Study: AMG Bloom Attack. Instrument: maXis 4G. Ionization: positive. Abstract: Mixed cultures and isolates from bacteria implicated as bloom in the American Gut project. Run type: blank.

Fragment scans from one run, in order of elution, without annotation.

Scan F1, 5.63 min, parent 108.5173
m/z = 84.9466 85.0070 87.0029 92.9032 95.0115 96.0084 97.0243 98.0075 102.9432 104.0152 105.0156 106.0154
Abund = 0.17 0.28 1.00 0.20 0.54 0.93 0.22 0.23 0.16 0.11 0.43 0.56

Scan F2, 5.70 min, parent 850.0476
m/z = 140.0681 181.9629 225.9337 230.9381 246.9277 266.9508 275.9351 441.9950 651.2858 675.9955 699.6780 808.0023 809.0154 850.0472
Abund = 0.07 0.06 0.06 0.07 0.06 0.06 0.06 0.06 0.06 0.17 0.06 1.00 0.13 0.14

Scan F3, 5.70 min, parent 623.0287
m/z = 125.9929 183.9547 206.9717 212.9209 243.9425 245.9359 246.9220 269.9360 331.9518 395.9713 413.9764 455.9857 539.9991 623.0328
Abund = 0.19 0.21 0.17 0.30 0.62 0.49 0.22 0.17 0.43 0.19 0.20 0.35 0.28 1.00

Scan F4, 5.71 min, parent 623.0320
m/z = 182.9725 243.9417 245.9393 247.9315 267.9414 287.9493 331.9515 393.9755 455.9802 475.9921 477.9975 540.0110 558.0247 623.0364
Abund = 0.30 0.37 0.71 0.45 0.28 0.22 0.37 0.41 0.29 0.46 0.26 0.67 0.28 1.00

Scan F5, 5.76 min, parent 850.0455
m/z = 228.9114 233.1271 245.9426 246.9200 315.9452 319.9313 518.6322 543.9220 675.9745 740.7651 808.0043 808.9713 809.0359 850.0554
Abund = 0.09 0.09 0.15 0.13 0.10 0.13 0.09 0.10 0.26 0.10 1.00 0.18 0.31 0.20

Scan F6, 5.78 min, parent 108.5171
m/z = 87.0042 95.0093 96.0097 97.0068 98.0138 104.0136 105.0129 106.0139 106.0361
Abund = 0.27 0.09 1.00 0.29 0.26 0.08 0.28 0.24 0.13

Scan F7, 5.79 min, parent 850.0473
m/z = 139.9628 165.0595 175.9919 235.9780 246.9182 248.9186 561.9891 563.9684 583.9656 675.9705 789.9875 807.9933 809.0158 850.0432
Abund = 0.09 0.10 0.10 0.11 0.11 0.08 0.07 0.12 0.12 0.23 0.12 1.00 0.24 0.24

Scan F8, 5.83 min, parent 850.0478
m/z = 129.9708 175.9929 197.1265 227.0008 245.9385 440.7867 479.6666 555.7799 563.9908 675.9921 677.0287 695.9933 808.0016 808.9996
Abund = 0.11 0.12 0.11 0.13 0.24 0.10 0.11 0.12 0.14 0.27 0.12 0.22 1.00 0.20

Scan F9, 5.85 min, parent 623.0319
m/z = 228.9079 241.9427 243.9413 245.9359 247.9326 254.9281 289.9424 291.9440 331.9538 393.9734 413.9805 455.9885 475.9910 623.0314
Abund = 0.45 0.32 0.56 0.85 0.28 0.27 0.52 0.30 0.54 0.36 0.30 0.30 0.40 1.00

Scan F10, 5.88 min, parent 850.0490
m/z = 185.9504 225.1194 245.9358 246.9184 247.9281 299.9235 317.9450 450.9704 513.6782 563.9653 675.9927 807.9995 809.0061 850.0463
Abund = 0.07 0.09 0.07 0.07 0.08 0.08 0.07 0.06 0.05 0.06 0.06 1.00 0.12 0.15

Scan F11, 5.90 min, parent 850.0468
m/z = 167.0876 209.1024 212.9170 230.9256 247.9321 295.0757 319.9339 543.9622 675.9749 807.9226 808.0041 809.0110 810.0053 850.0455
Abund = 0.06 0.05 0.05 0.05 0.05 0.08 0.05 0.05 0.10 0.12 1.00 0.27 0.07 0.11

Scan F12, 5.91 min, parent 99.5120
m/z = 74.9259 80.9732 84.0032 87.0028 88.0047 90.9441 92.9459 96.0114 97.0087 98.0076
Abund = 0.05 0.12 0.08 0.12 0.32 0.06 0.04 0.07 1.00 0.23

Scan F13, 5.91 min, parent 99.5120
m/z = 87.0046 87.0306 88.0046 89.0009 89.9384 90.9503 97.0095 97.0502 97.1077 98.0060
Abund = 0.24 0.06 0.18 0.08 0.04 0.09 1.00 0.06 0.06 0.14

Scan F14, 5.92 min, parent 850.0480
m/z = 123.9870 245.9339 247.9351 248.9162 411.9433 451.9392 519.2542 553.3088 563.9704 675.9745 684.8446 808.0010 809.0347 850.0450
Abund = 0.09 0.21 0.11 0.12 0.09 0.12 0.09 0.09 0.10 0.13 0.10 1.00 0.09 0.15

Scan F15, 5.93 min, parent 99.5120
m/z = 87.0035 88.0025 89.0026 90.9478 96.0095 97.0096 97.0306 98.0064
Abund = 0.18 0.29 0.07 0.11 0.28 1.00 0.23 0.07

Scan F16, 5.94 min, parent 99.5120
m/z = 78.0156 79.0163 87.0036 88.0058 90.9491 96.0085 97.0083 98.0070
Abund = 0.03 0.07 0.12 0.19 0.07 0.49 1.00 0.13

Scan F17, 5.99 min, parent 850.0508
m/z = 123.9960 245.9339 248.9285 266.9284 300.9291 315.9459 465.4000 523.9500 543.9603 563.9711 675.0586 675.9806 807.9913 809.0052
Abund = 0.09 0.14 0.14 0.08 0.15 0.09 0.08 0.08 0.13 0.08 0.09 0.19 1.00 0.25

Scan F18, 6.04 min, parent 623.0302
m/z = 245.9344 246.9223 250.9142 274.9275 289.9415 329.9594 331.9492 351.9546 413.9776 456.0015 477.9907 540.0078 619.4445 623.0342
Abund = 0.70 0.46 0.33 0.33 0.34 0.32 0.44 0.34 0.34 0.42 0.51 0.94 0.36 1.00

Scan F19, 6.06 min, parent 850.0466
m/z = 98.9782 175.9874 230.0260 243.0273 245.9353 247.0161 259.9341 274.9973 339.9319 431.9497 675.9845 808.0020 809.0080 850.0370
Abund = 0.09 0.25 0.09 0.10 0.11 0.09 0.07 0.09 0.09 0.17 0.17 1.00 0.19 0.18

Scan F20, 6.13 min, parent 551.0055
m/z = 95.0084 115.9627 133.9731 424.9854 431.9019 480.9985 481.9881 497.4832 527.9908 528.2267 535.3356 536.9971 537.5117 537.9961
Abund = 0.29 0.45 0.26 0.39 0.21 0.30 0.21 0.28 0.30 0.22 0.22 1.00 0.24 0.47

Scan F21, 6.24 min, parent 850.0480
m/z = 223.9638 226.9944 243.9390 246.9320 264.9216 299.9236 337.9435 392.9853 439.1620 563.9750 730.4404 808.0060 809.0096 850.0449
Abund = 0.07 0.07 0.14 0.07 0.07 0.09 0.08 0.07 0.08 0.07 0.08 1.00 0.12 0.15

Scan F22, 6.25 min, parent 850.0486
m/z = 245.9366 277.9241 299.9216 358.9765 403.1073 525.6342 532.6205 544.9507 594.6313 655.9727 675.9859 807.9935 808.9890 850.0537
Abund = 0.20 0.09 0.12 0.13 0.10 0.09 0.11 0.12 0.11 0.10 0.17 1.00 0.15 0.20

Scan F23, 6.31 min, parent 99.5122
m/z = 74.9358 78.9975 87.0047 88.0014 88.0228 89.0305 97.0095 98.0072
Abund = 0.06 0.06 0.14 0.09 0.06 0.07 1.00 0.43

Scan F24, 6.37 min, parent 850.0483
m/z = 191.0919 245.9370 247.9473 297.9284 355.9893 388.9711 390.8712 482.2083 589.2006 676.0153 808.0063 808.9983 809.9847 850.0584
Abund = 0.11 0.16 0.07 0.17 0.07 0.08 0.08 0.09 0.08 0.07 1.00 0.22 0.11 0.10

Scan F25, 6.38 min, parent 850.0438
m/z = 228.9106 233.9804 245.9321 246.9193 254.9721 271.9252 292.9233 471.9617 675.9694 791.1247 807.9293 808.0018 809.0034 810.0099
Abund = 0.12 0.13 0.29 0.16 0.12 0.13 0.13 0.19 0.15 0.12 0.25 1.00 0.29 0.13

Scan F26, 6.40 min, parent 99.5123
m/z = 78.9983 83.0774 88.0041 88.0237 90.9440 96.0073 97.0093 97.1169 97.9638 98.0062
Abund = 0.07 0.04 0.30 0.06 0.04 0.07 1.00 0.04 0.07 0.33

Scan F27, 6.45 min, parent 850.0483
m/z = 165.9765 210.9278 245.9342 248.9158 395.6770 423.0338 429.8493 451.9599 543.9554 563.9647 675.9650 808.0020 809.0105 810.0031
Abund = 0.08 0.09 0.10 0.15 0.06 0.07 0.07 0.08 0.10 0.14 0.13 1.00 0.36 0.09

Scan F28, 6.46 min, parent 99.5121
m/z = 78.9973 79.0172 88.0043 89.0018 96.0089 97.0101 97.0377 97.0971 98.0073
Abund = 0.05 0.07 0.14 0.06 0.17 1.00 0.03 0.02 0.20

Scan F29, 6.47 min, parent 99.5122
m/z = 74.9464 76.9311 87.0036 88.0043 88.0228 89.0012 92.9507 96.0101 97.0083 97.0286 98.0060
Abund = 0.06 0.03 0.23 0.25 0.12 0.05 0.06 0.06 1.00 0.06 0.27

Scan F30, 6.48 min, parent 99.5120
m/z = 74.9355 87.0035 88.0048 88.0238 96.0066 97.0095 98.0079
Abund = 0.04 0.05 0.26 0.05 0.13 1.00 0.16

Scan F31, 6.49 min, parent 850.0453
m/z = 175.9911 243.9392 245.9381 299.9402 317.9402 411.9379 543.9621 554.1680 608.8446 675.9800 693.9897 808.0042 809.0068 850.0480
Abund = 0.13 0.23 0.31 0.10 0.11 0.15 0.21 0.10 0.10 0.31 0.10 1.00 0.23 0.22

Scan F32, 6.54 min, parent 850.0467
m/z = 169.0318 175.9868 191.0105 246.9204 367.1360 428.0609 431.9499 531.5336 548.5543 675.9806 693.9929 808.0007 809.0119 850.0545
Abund = 0.07 0.10 0.07 0.08 0.06 0.06 0.06 0.07 0.06 0.14 0.07 1.00 0.30 0.22

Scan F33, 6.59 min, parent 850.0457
m/z = 127.9841 185.9599 210.9223 245.9337 246.9237 261.1090 359.9497 563.9698 675.9887 693.9935 790.9072 807.9946 808.0827 809.0101
Abund = 0.15 0.24 0.18 0.21 0.27 0.16 0.19 0.16 0.28 0.20 0.16 1.00 0.27 0.41

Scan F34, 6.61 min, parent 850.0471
m/z = 115.0397 153.0062 185.9486 212.9289 232.9286 245.0542 245.9193 247.9640 340.9543 459.6607 655.7335 675.9740 807.9959 808.9991
Abund = 0.07 0.08 0.10 0.09 0.07 0.05 0.09 0.05 0.06 0.06 0.07 0.13 1.00 0.14

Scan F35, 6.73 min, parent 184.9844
m/z = 79.0568 86.0982 102.9566 114.9570 115.9593 116.9713 117.9548 117.9804 132.9670 143.9751 148.9624 161.9711 179.9779 181.9771
Abund = 0.16 0.17 0.26 0.25 0.19 0.38 0.15 0.18 1.00 0.19 0.43 0.35 0.46 0.17

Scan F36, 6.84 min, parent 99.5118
m/z = 74.9394 78.9999 88.0043 88.0229 96.0076 97.0090 98.0080
Abund = 0.04 0.05 0.07 0.04 0.11 1.00 0.15

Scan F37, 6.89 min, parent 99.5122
m/z = 80.9702 87.0035 88.0060 88.0250 92.9471 97.0092 98.0050
Abund = 0.04 0.06 0.21 0.04 0.05 1.00 0.30

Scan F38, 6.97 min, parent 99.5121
m/z = 84.0656 88.0032 89.0019 92.9470 96.0084 97.0093 98.0072
Abund = 0.02 0.33 0.05 0.04 0.06 1.00 0.42

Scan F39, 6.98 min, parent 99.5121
m/z = 77.9994 88.0046 88.0371 88.9990 89.9495 93.0001 97.0095 97.0383 98.0067
Abund = 0.08 0.17 0.05 0.16 0.06 0.06 1.00 0.08 0.21

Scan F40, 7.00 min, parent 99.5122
m/z = 74.9336 87.0042 88.0043 92.8820 96.0094 97.0086 98.0042
Abund = 0.05 0.06 0.30 0.05 0.11 1.00 0.14

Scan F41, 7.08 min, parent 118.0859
m/z = 76.9327 78.9304 94.9447 95.9460 97.0089 104.9425 112.9549 118.0844
Abund = 0.05 0.04 0.17 0.06 0.07 0.04 0.06 1.00

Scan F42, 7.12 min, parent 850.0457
m/z = 210.9203 212.1370 234.9620 241.9428 245.9373 246.9285 272.9201 298.9852 309.0352 317.8402 544.9163 675.9767 808.0049 809.0125
Abund = 0.18 0.09 0.09 0.09 0.15 0.16 0.12 0.10 0.12 0.10 0.15 0.16 1.00 0.35

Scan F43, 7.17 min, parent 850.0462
m/z = 155.0591 206.9756 243.9382 245.9367 246.9198 248.9008 293.1184 563.9622 655.9946 675.9799 808.0026 808.9998 812.8845 850.0505
Abund = 0.07 0.08 0.08 0.28 0.11 0.07 0.12 0.16 0.08 0.11 1.00 0.14 0.07 0.08

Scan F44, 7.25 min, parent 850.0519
m/z = 152.9973 245.9396 246.9172 247.9267 338.9282 396.9921 482.9842 515.1287 663.1174 675.9749 807.8958 808.0015 808.9375 808.9937
Abund = 0.06 0.12 0.10 0.07 0.05 0.06 0.06 0.06 0.05 0.15 0.14 1.00 0.06 0.23

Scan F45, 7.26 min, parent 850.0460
m/z = 140.0690 173.0128 223.1494 229.0636 245.9333 246.9257 248.9047 289.9307 676.9802 677.0317 808.0041 809.0027 810.0004 850.0486
Abund = 0.07 0.09 0.07 0.07 0.11 0.10 0.08 0.08 0.08 0.07 1.00 0.32 0.08 0.21

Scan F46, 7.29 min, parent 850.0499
m/z = 143.9801 169.9635 173.9845 184.0773 245.9360 299.0675 414.8048 659.6284 675.9697 676.9969 808.0051 809.0021 810.0131 850.0584
Abund = 0.07 0.07 0.07 0.11 0.14 0.08 0.07 0.09 0.17 0.07 1.00 0.12 0.07 0.10

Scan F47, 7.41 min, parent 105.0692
m/z = 79.0481 103.0534 105.0680
Abund = 0.13 0.29 1.00

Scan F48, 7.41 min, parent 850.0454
m/z = 185.9495 208.9285 245.9386 246.9241 482.7655 505.7182 528.7909 543.9551 563.9636 675.9680 693.9833 808.0005 809.0227 850.0519
Abund = 0.08 0.05 0.06 0.06 0.05 0.05 0.05 0.05 0.07 0.15 0.08 1.00 0.13 0.11

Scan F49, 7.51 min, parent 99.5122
m/z = 74.9363 78.9987 82.0649 88.0045 97.0094 97.0606 98.0075
Abund = 0.06 0.05 0.02 0.25 1.00 0.05 0.17

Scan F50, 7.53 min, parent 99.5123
m/z = 87.0027 88.0044 96.0121 97.0094 97.0299 98.0043
Abund = 0.06 0.37 0.06 1.00 0.06 0.14

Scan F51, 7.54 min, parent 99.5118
m/z = 74.9344 79.0000 88.0071 89.0015 92.9496 96.0121 96.9794 97.0096 98.0054
Abund = 0.07 0.07 0.23 0.11 0.05 0.06 0.07 1.00 0.10

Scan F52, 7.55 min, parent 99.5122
m/z = 88.0029 88.9997 96.1290 97.0083 98.0062
Abund = 0.31 0.08 0.08 1.00 0.25

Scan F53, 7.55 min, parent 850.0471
m/z = 198.0100 227.9202 240.9042 254.9705 279.9519 299.9296 328.9891 411.9591 675.9748 676.0136 694.0406 807.9984 809.0046 850.0366
Abund = 0.06 0.10 0.07 0.08 0.08 0.08 0.08 0.07 0.08 0.06 0.07 1.00 0.16 0.15

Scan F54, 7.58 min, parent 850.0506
m/z = 216.9630 227.9301 246.9288 248.9181 340.9267 472.0791 561.9836 563.9719 584.9734 675.9857 738.5529 807.9380 807.9977 808.9937
Abund = 0.08 0.12 0.08 0.12 0.08 0.08 0.09 0.12 0.08 0.09 0.08 0.13 1.00 0.21

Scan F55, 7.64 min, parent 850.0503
m/z = 183.9589 233.1289 245.9371 246.9240 254.8298 264.9256 349.2039 417.1273 486.6707 563.9659 655.9671 656.8132 807.9963 809.0065
Abund = 0.07 0.09 0.11 0.06 0.05 0.05 0.06 0.06 0.05 0.07 0.07 0.07 1.00 0.16

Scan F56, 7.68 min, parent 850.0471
m/z = 186.9113 203.0443 223.1386 233.9349 245.9372 277.9369 288.0044 431.9566 543.9685 563.9518 655.9818 675.9800 808.0039 809.0042
Abund = 0.10 0.09 0.09 0.09 0.16 0.09 0.10 0.10 0.09 0.09 0.09 0.16 1.00 0.26

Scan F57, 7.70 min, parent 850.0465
m/z = 140.0666 228.9124 239.1299 245.9354 246.9174 319.9336 451.9657 563.9613 583.9856 603.4296 639.3085 807.9952 808.9980 850.0529
Abund = 0.08 0.08 0.09 0.15 0.11 0.14 0.08 0.10 0.14 0.09 0.09 1.00 0.24 0.09

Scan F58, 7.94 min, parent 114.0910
m/z = 74.9370 90.9996 92.9522 99.0079 100.0045 108.0115 108.9890 110.9500 114.0887
Abund = 0.11 0.11 0.13 0.58 0.30 0.26 0.12 0.13 1.00

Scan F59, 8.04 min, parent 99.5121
m/z = 76.9325 88.0047 89.0797 97.0067 97.0535 98.0069
Abund = 0.08 0.47 0.12 1.00 0.09 0.39

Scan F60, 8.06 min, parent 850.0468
m/z = 166.0427 182.9666 212.9155 243.9442 245.9357 248.9137 523.9548 583.9692 603.9744 606.3836 655.9769 721.5238 807.9987 809.0008
Abund = 0.11 0.12 0.10 0.21 0.28 0.15 0.12 0.10 0.10 0.11 0.10 0.10 1.00 0.26
